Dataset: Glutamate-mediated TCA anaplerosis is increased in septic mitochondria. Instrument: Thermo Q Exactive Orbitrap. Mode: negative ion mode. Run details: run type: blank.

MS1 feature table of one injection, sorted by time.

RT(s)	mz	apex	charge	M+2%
1729	337.237	7.3e6	1	-
1729	287.235	3.3e6	-	-
1729	257.155	2.4e6	-	-
1729	314.235	1.8e6	-	-
1729	347.245	1.8e6	-	-
1729	328.250	1.4e6	-	-
1729	335.271	2.5e6	1	-
1729	395.293	1.9e6	1	-
1729	421.308	1.9e6	-	-
1729	325.182	1.8e6	-	-
1729	326.196	1.5e6	-	-
1729	329.245	1.2e6	-	-
1730	244.193	6.0e6	1	-
1730	265.229	3.7e6	1	-
1730	203.129	3.1e6	-	-
1730	333.229	1.6e6	-	-
1730	285.202	4.5e6	1	-
1731	264.165	9.4e6	1	-
1731	304.193	1.2e6	-	-
1731	467.351	2.8e6	1	-
1731	479.387	2.7e6	1	-
1731	325.251	2.5e6	-	-
1731	137.109	1.7e6	-	-
1731	557.480	1.5e6	1	-
1731	311.199	1.3e6	-	-
1731	425.340	1.3e6	-	-
1732	279.209	1.1e7	1	-
1732	357.229	4.8e6	1	-
1732	269.213	3.8e6	1	-
1732	315.230	1.8e6	-	-
1732	327.201	1.4e6	-	-
1733	264.165	1.2e7	1	-
1733	272.224	8.6e6	1	-
1733	291.161	7.1e6	1	-
1733	141.092	6.7e6	-	-
1733	385.272	6.6e6	1	-
1733	540.465	6.2e6	1	-
1733	341.234	5.3e6	1	-
1733	299.224	4.7e6	1	-
1733	371.191	4.6e6	1	-
1733	355.297	4.3e6	1	-
1733	143.108	4.1e6	-	-
1733	327.266	4.1e6	1	-
1733	267.161	2.4e6	-	-
1733	568.496	2.4e6	1	-
1733	205.160	2.1e6	-	-
1733	355.250	2.0e6	-	-
1733	256.193	1.6e6	-	-
1733	148.113	1.4e6	-	-
1733	312.183	1.3e6	-	-
1733	393.277	1.3e6	-	-
1733	248.583	1.3e6	-	-
1733	362.198	1.2e6	-	-
1733	529.449	3.9e6	1	-
1734	243.197	4.0e6	-	-
1734	127.015	3.5e6	-	-
1734	437.304	2.7e6	1	-
1734	252.161	2.5e6	-	-
1734	417.277	1.9e6	-	-
1735	463.319	8.0e6	1	-
1735	184.135	2.8e6	-	-
1735	323.118	1.6e6	-	-
1735	311.308	1.6e6	-	-
1735	403.261	1.4e6	-	-
1735	407.329	1.4e6	-	-
1735	337.287	1.4e7	1	-
1735	241.182	1.1e7	1	-
1735	315.255	9.8e6	1	-
1735	439.319	7.8e6	1	-
1735	340.250	6.3e6	1	-
1735	220.171	5.1e6	-	-
1735	399.360	4.9e6	1	-
1735	289.182	3.8e6	-	-
1735	339.302	3.7e6	1	-
1735	253.182	2.7e6	-	-
1735	543.465	2.6e6	1	-
1735	254.214	2.4e6	-	-
1735	342.229	2.2e6	-	-
1735	581.419	1.8e6	-	-
1735	305.177	1.8e6	-	-
1735	611.574	1.6e6	1	-
1735	386.256	1.5e6	-	-
1735	368.293	1.4e6	-	-
1735	280.160	1.3e6	-	-
1735	480.311	1.2e6	-	-
1736	338.271	1.3e7	1	-
1736	341.180	1.3e7	1	-
1736	267.197	1.2e7	1	-
1736	298.203	7.9e6	1	-
1736	391.290	7.7e6	-	-
1736	227.214	7.4e6	1	-
1736	538.449	7.2e6	1	-
1736	264.198	6.5e6	1	-
1736	171.103	5.9e6	-	-
1736	251.153	5.6e6	1	-
1736	267.209	5.5e6	1	-
1736	224.166	4.1e6	-	-
1736	401.303	4.0e6	1	96
1736	291.197	3.8e6	-	-
1736	566.481	3.8e6	1	-
